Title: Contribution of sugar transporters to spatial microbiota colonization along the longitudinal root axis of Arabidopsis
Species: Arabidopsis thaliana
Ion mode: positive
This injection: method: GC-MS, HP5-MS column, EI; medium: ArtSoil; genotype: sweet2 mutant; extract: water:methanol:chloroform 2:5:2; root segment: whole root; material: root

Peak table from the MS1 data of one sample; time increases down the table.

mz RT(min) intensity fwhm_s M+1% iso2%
82.0 12.27 3.7e3 2 - -
62.0 12.27 1.8e3 2 - -
96.1 12.28 1.6e4 2 - -
192.1 12.28 1.2e4 2 23 7
61.0 12.28 1.0e4 2 - -
138.1 12.28 6.4e3 2 14 -
110.0 12.28 4.9e3 2 - -
83.1 12.28 4.5e3 2 - -
94.0 12.28 2.7e3 2 - -
136.1 12.28 2.3e3 2 - -
108.0 12.28 3.1e3 2 - -
81.0 12.28 2.8e3 2 - -
66.9 12.28 2.4e3 6 - -
170.0 12.28 2.3e3 3 - -
95.0 12.28 2.1e3 2 - -
93.0 12.28 2.1e3 2 - -
185.1 12.28 6.1e3 2 - -
97.0 12.28 3.6e3 3 - -
80.0 12.28 3.4e3 5 - -
122.0 12.28 2.0e3 2 - -
231.0 12.30 1.8e3 2 - -
216.0 12.33 3.1e3 2 - -
218.0 12.33 2.3e3 2 - -
188.0 12.34 5.4e3 2 - -
189.0 12.34 1.8e3 2 - -
204.0 12.35 5.1e3 2 - -
333.0 12.35 2.4e3 1 - -
175.1 12.35 3.8e3 3 - -
197.0 12.35 2.5e3 2 - -
174.1 12.35 1.2e4 2 - -
285.0 12.36 2.0e3 2 - -
397.2 12.37 6.9e3 2 28 13
377.1 12.37 5.9e3 2 22 10
84.0 12.37 2.3e3 3 - -
129.0 12.38 4.1e3 3 - -
257.2 12.38 1.1e4 2 23 11
117.0 12.38 9.9e3 2 - -
132.0 12.38 5.6e3 3 - -
145.0 12.39 2.3e3 2 - -
283.0 12.41 2.2e3 3 25 -
211.0 12.41 4.0e3 2 17 -
214.2 12.44 3.0e3 2 - -
341.0 12.47 2.0e3 3 36 29
326.1 12.47 1.1e4 2 35 18
414.2 12.47 2.5e3 1 - -
271.0 12.48 1.9e3 2 29 22
232.0 12.49 1.8e3 2 - -
221.1 12.50 1.2e4 3 27 16
401.0 12.50 7.9e3 2 - -
403.0 12.50 2.9e3 2 27 -
281.0 12.50 1.0e4 2 31 19
415.0 12.50 4.1e3 3 34 29
401.9 12.50 3.5e3 2 - -
267.0 12.50 3.5e3 2 - -
189.0 12.50 2.2e3 3 - -
245.1 12.50 1.2e4 2 26 15
231.1 12.50 4.5e3 2 - -
205.0 12.50 3.0e3 3 - -
243.1 12.55 2.2e3 3 - -
217.1 12.55 3.5e3 3 - -
98.0 12.62 2.2e3 2 - -
307.1 12.63 3.5e3 2 - -
217.1 12.64 9.0e3 4 - -
275.1 12.64 2.0e3 2 31 -
245.1 12.65 5.2e3 4 - -
128.0 12.67 4.9e3 2 - -
100.0 12.67 1.5e4 2 - -
74.1 12.67 1.5e4 2 - -
202.1 12.67 1.4e4 2 - -
258.1 12.67 1.2e4 2 - -
159.0 12.67 1.1e4 2 - -
115.1 12.67 7.6e3 2 - -
130.0 12.67 7.5e3 2 - -
333.1 12.67 7.0e3 2 30 -
215.1 12.67 6.7e3 2 - -
118.0 12.67 6.0e3 2 - -
243.1 12.67 5.9e3 1 - -
348.2 12.67 5.6e3 2 - -
72.0 12.67 5.4e3 2 - -
216.0 12.67 5.1e3 1 - -
114.1 12.67 5.0e3 2 - -
259.1 12.67 4.0e3 2 - -
172.0 12.67 3.8e3 2 - -
101.0 12.67 2.9e3 3 - -
316.1 12.67 2.9e3 2 - -
102.0 12.67 2.8e3 2 - -
169.0 12.67 2.8e3 2 - -
214.1 12.67 2.8e3 2 - -
84.0 12.67 2.7e3 3 - -
191.0 12.67 2.7e3 3 - -
244.0 12.67 2.7e3 2 - -
160.0 12.67 2.5e3 2 - -
363.0 12.67 2.4e3 2 30 18
119.0 12.67 2.4e3 3 - -
174.0 12.67 2.4e3 2 - -
221.0 12.67 2.3e3 4 26 23
335.1 12.67 2.1e3 2 - -
205.0 12.67 1.9e3 5 - -
260.0 12.67 1.9e3 1 - -
133.0 12.67 1.4e4 2 - -
103.0 12.67 9.1e3 3 - -
213.1 12.67 8.0e3 2 - -
204.0 12.67 5.2e3 2 - -
305.1 12.67 4.8e3 2 33 -
203.0 12.67 4.7e3 2 - -
246.1 12.67 4.1e3 2 29 25
129.0 12.67 3.5e3 3 - -
144.0 12.67 3.5e3 2 - -
336.1 12.67 2.6e3 2 - -
349.1 12.67 2.5e3 1 - -
155.0 12.67 2.4e3 2 - -
242.0 12.67 1.8e3 2 - -
125.0 12.67 1.8e3 2 - -
408.2 12.68 4.0e3 2 43 20
271.0 12.68 5.4e3 1 27 25
307.1 12.68 3.8e3 2 31 -
451.1 12.69 4.1e3 2 42 22
174.1 12.75 3.4e3 2 - -
197.1 12.79 2.0e3 2 - -
71.1 12.79 6.4e3 3 - -
85.1 12.80 5.5e3 3 - -
307.1 12.82 1.3e4 2 30 16
205.1 12.82 3.5e3 3 - -
277.1 12.82 2.8e3 2 - -
233.1 12.82 1.9e3 2 - -
189.0 12.82 5.9e3 2 - -
187.0 12.83 2.2e3 2 - -
191.0 12.83 2.7e3 4 - -
169.1 12.83 2.4e3 2 - -
303.1 12.83 1.8e3 2 32 -
204.1 12.84 5.5e3 2 - -
144.0 12.85 2.0e3 2 - -
115.0 12.86 3.8e3 3 - -
157.1 12.86 9.8e3 2 - -
84.0 12.86 8.9e3 2 - -
83.1 12.86 8.2e3 2 - -
90.1 12.86 8.1e3 2 - -
158.0 12.86 7.5e3 2 20 -
116.0 12.86 7.4e3 2 - -
229.1 12.86 6.5e3 2 - -
230.1 12.86 3.6e3 2 - -
160.0 12.86 2.8e3 2 - -
142.0 12.86 2.3e3 2 - -
275.1 12.86 4.5e3 2 - -
172.1 12.86 2.9e3 2 - -
139.0 12.86 2.8e3 2 - -
258.0 12.86 2.5e3 2 - -
140.0 12.86 2.4e3 2 - -
257.1 12.86 2.4e3 2 - -
231.0 12.86 2.0e3 2 - -
243.0 12.86 1.9e3 2 - -
220.0 12.88 2.9e3 2 - -
166.0 12.90 4.9e3 2 - -
181.0 12.90 2.8e3 2 - -
224.0 12.90 2.8e3 2 - -
255.0 12.90 2.6e3 2 - -
232.1 12.90 2.5e3 2 - -
109.0 12.90 2.2e3 2 - -
128.0 12.90 6.9e3 2 - -
222.0 12.90 1.9e3 3 - -
203.0 12.91 1.8e3 3 - -
221.1 12.91 8.2e3 2 - -
165.0 12.91 3.2e3 2 - -
261.1 12.91 2.9e3 2 - -
205.1 12.91 2.1e3 2 - -
129.0 12.92 9.6e3 2 - -
145.1 12.92 3.3e3 2 - -
288.1 12.92 3.3e3 2 27 -
306.1 12.92 3.1e3 2 - -
245.0 12.92 1.9e3 2 - -
219.0 12.92 1.9e3 2 - -
275.1 12.92 9.0e3 2 29 -
307.1 12.92 2.0e3 2 - -
171.0 12.92 1.9e3 3 - -
233.0 12.95 1.9e3 2 - -
231.1 12.96 5.0e3 2 - -
83.0 12.96 4.3e3 3 - -
123.1 12.96 3.9e3 2 - -
82.0 12.96 2.7e3 2 - -
95.0 12.96 2.1e3 3 - -
160.0 12.96 1.1e4 2 - -
179.1 12.96 3.4e3 2 - -
180.2 12.96 3.2e3 2 - -
111.1 12.96 2.8e3 2 - -
109.0 12.96 2.4e3 2 - -
96.1 12.96 2.3e3 3 - -
151.1 12.96 2.0e3 2 - -
143.0 12.96 2.0e3 3 - -
305.1 12.96 1.9e3 2 - -
124.0 12.96 1.8e3 2 - -
190.1 12.96 1.8e3 3 - -
84.1 12.97 8.6e3 2 - -
189.0 12.97 6.7e3 2 - -
156.1 12.97 5.5e3 2 - -
321.1 12.97 5.2e3 2 30 19
137.1 12.97 3.5e3 2 - -
81.0 12.97 2.8e3 2 - -
161.0 12.97 2.7e3 2 - -
362.2 12.97 2.1e3 1 32 20
138.1 12.97 2.0e3 2 - -
